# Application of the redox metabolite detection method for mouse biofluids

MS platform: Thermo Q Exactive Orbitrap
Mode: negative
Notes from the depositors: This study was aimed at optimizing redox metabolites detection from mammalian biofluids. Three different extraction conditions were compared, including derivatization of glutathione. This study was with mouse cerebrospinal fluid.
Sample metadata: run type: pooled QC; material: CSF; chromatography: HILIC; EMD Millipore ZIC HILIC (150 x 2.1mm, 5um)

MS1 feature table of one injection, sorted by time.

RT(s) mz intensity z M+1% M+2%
290 472.942 6.8e4 - - -
290 230.008 4.1e5 - - -
290 164.072 3.4e5 - - -
290 726.996 3.0e5 1 46 -
290 153.992 2.5e5 - - -
290 217.020 2.3e5 - - -
290 154.985 2.3e5 - - -
290 115.004 1.8e5 - - -
290 235.170 1.1e5 - - -
290 394.756 1.0e5 - - -
290 185.009 7.0e4 - - -
290 87.996 6.6e4 - - -
290 394.877 6.2e4 - - -
290 399.960 5.8e4 - - -
290 255.226 5.4e4 - - -
290 395.030 5.0e4 - - -
290 394.893 4.6e4 - - -
292 306.967 8.7e4 - - -
292 239.140 4.3e4 - - -
293 270.042 1.4e5 - - -
293 196.984 1.2e5 - - -
293 133.087 6.2e4 - - -
293 231.012 6.1e4 - - -
293 424.967 4.0e4 - - -
293 395.053 4.0e4 - - -
295 237.125 1.4e5 - - -
295 249.149 7.8e4 - - -
295 414.087 6.6e4 - - -
295 139.023 5.4e4 - - -
295 293.024 4.3e4 - - -
295 425.989 3.9e4 - - -
295 295.885 3.6e4 - - -
296 111.020 2.7e5 - - -
296 286.919 1.4e5 - - -
296 261.149 1.2e5 - - -
296 88.004 1.1e5 - - -
296 74.991 1.0e5 - - -
296 707.145 7.7e4 - - -
296 84.009 7.4e4 - - -
296 418.942 6.7e4 - - -
296 117.056 6.5e4 - - -
296 84.332 6.5e4 - - -
296 229.011 6.1e4 - - -
296 294.180 4.7e4 - - -
296 130.931 4.6e4 - - -
296 243.062 4.0e4 - - -
296 344.970 3.6e4 - - -
296 292.964 3.5e4 - - -
298 413.084 3.2e5 - - -
298 96.977 1.6e5 - - -
298 761.970 1.4e5 - - -
298 217.986 9.9e4 - - -
298 553.004 7.8e4 - - -
298 173.096 7.2e4 - - -
298 245.078 6.9e4 - - -
298 154.996 6.9e4 - - -
298 250.144 6.1e4 - - -
298 126.968 4.9e4 - - -
298 145.124 4.2e4 - - -
298 353.201 3.6e4 - - -
298 261.989 3.5e4 - - -
299 241.217 3.3e5 - - -
299 225.997 6.4e4 - - -
299 258.004 5.7e4 - - -
299 164.989 5.6e4 - - -
299 256.974 5.4e4 - - -
299 234.969 5.2e4 - - -
299 385.979 4.9e4 - - -
299 266.151 4.0e4 - - -
299 663.121 3.4e4 - - -
301 153.992 2.0e5 - - -
301 228.205 1.1e5 - - -
301 395.178 5.7e4 - - -
301 247.011 5.2e4 - - -
301 172.142 4.7e4 - - -
301 381.982 4.4e4 - - -
301 277.944 2.8e4 - - -
301 588.989 2.8e4 - - -
301 298.157 2.7e4 - - -
302 365.975 4.2e4 - - -
302 103.040 2.0e5 - - -
302 102.056 5.6e4 - - -
302 214.987 5.5e4 - - -
302 116.960 4.7e4 - - -
302 174.002 4.7e4 - - -
302 307.003 4.1e4 - - -
302 258.092 3.6e4 - - -
302 313.165 3.4e4 - - -
304 163.062 6.9e4 - - -
304 555.021 5.6e4 - - -
304 111.994 5.1e4 - - -
304 213.040 4.5e4 - - -
305 311.296 2.9e4 - - -
305 135.045 4.1e4 - - -
305 337.205 3.9e4 - - -
305 383.968 3.2e4 - - -
307 91.028 8.5e4 - - -
307 182.964 5.8e4 - - -
307 155.108 4.9e4 - - -
307 127.004 4.8e4 - - -
307 116.035 4.5e4 - - -
307 277.028 3.3e4 - - -
307 278.983 3.1e4 - - -
307 625.951 3.0e4 - - -
307 399.960 2.8e4 - - -
308 326.188 1.3e5 - - -
308 312.172 1.1e5 - - -
308 394.923 9.2e4 - - -
308 459.327 7.2e4 - - -
308 458.903 7.0e4 - - -
308 721.160 6.5e4 - - -
308 201.002 6.4e4 - - -
308 395.995 6.0e4 - - -
308 298.943 5.9e4 - - -
308 119.050 5.9e4 - - -
308 146.025 5.5e4 - - -
308 92.022 5.1e4 - - -
308 394.908 5.0e4 - - -
308 395.053 4.4e4 - - -
308 100.040 4.2e4 - - -
308 283.256 4.1e4 - - -
308 396.996 4.1e4 - - -
308 198.954 3.8e4 - - -
308 297.883 3.8e4 - - -
308 146.046 3.8e4 - - -
308 576.918 3.6e4 - - -
308 384.962 3.6e4 - - -
308 395.015 3.4e4 - - -
308 309.280 3.3e4 - - -
308 394.872 2.8e4 - - -
310 153.992 1.4e5 - - -
310 114.020 7.1e4 - - -
310 227.071 6.4e4 - - -
310 222.982 5.7e4 - - -
310 327.180 4.0e4 - - -
310 499.971 3.7e4 - - -
310 123.986 3.7e4 - - -
310 298.047 3.5e4 - - -
310 313.165 3.5e4 - - -
310 353.201 3.1e4 - - -
310 257.240 2.8e4 - - -
311 150.002 5.2e4 - - -
311 72.993 4.9e4 - - -
311 179.056 4.5e4 - - -
311 371.066 4.1e4 - - -
311 457.943 3.8e4 - - -
311 315.083 3.0e4 - - -
313 394.916 4.6e4 - - -
313 107.050 4.0e4 - - -
313 564.021 2.9e4 - - -
314 166.054 2.2e5 - - -
314 89.021 1.1e5 - - -
314 220.147 4.0e4 - - -
314 533.939 3.4e4 - - -
314 96.009 3.4e4 - - -
316 288.917 6.8e4 - - -
316 229.958 5.9e4 - - -
316 257.963 5.3e4 - - -
316 305.212 5.2e4 - - -
316 183.103 4.0e4 - - -
316 87.996 3.9e4 - - -
316 145.123 3.4e4 - - -
316 241.020 3.2e4 - - -
316 226.008 3.0e4 - - -
316 424.967 2.9e4 - - -
317 139.989 2.3e5 - - -
317 153.992 1.4e5 - - -
317 395.008 1.2e5 - - -
317 335.017 9.6e4 - - -
317 185.155 8.4e4 - - -
317 594.979 8.1e4 - - -
317 395.941 7.2e4 - - -
317 292.965 6.4e4 - - -
317 154.087 6.1e4 - - -
317 245.030 6.0e4 - - -
317 432.921 5.9e4 - - -
317 395.030 5.6e4 - - -
317 306.967 5.3e4 - - -
317 365.975 4.9e4 - - -
317 410.959 4.8e4 - - -
317 123.902 4.7e4 - - -
317 91.040 4.7e4 - - -
317 395.015 4.3e4 - - -
317 297.244 3.4e4 - - -
317 181.992 3.1e4 - - -
319 263.041 3.3e4 - - -
319 307.003 3.2e4 - - -
320 456.940 1.7e5 - - -
320 167.994 5.0e4 - - -
320 127.004 4.9e4 - - -
320 295.885 4.7e4 - - -
320 126.020 4.1e4 - - -
320 111.020 3.9e4 - - -
320 213.982 3.7e4 - - -
320 140.978 3.4e4 - - -
320 170.028 3.2e4 - - -
320 130.015 3.2e4 - - -
320 216.015 2.7e4 - - -
322 95.980 1.5e5 - - -
322 89.021 5.9e4 - - -
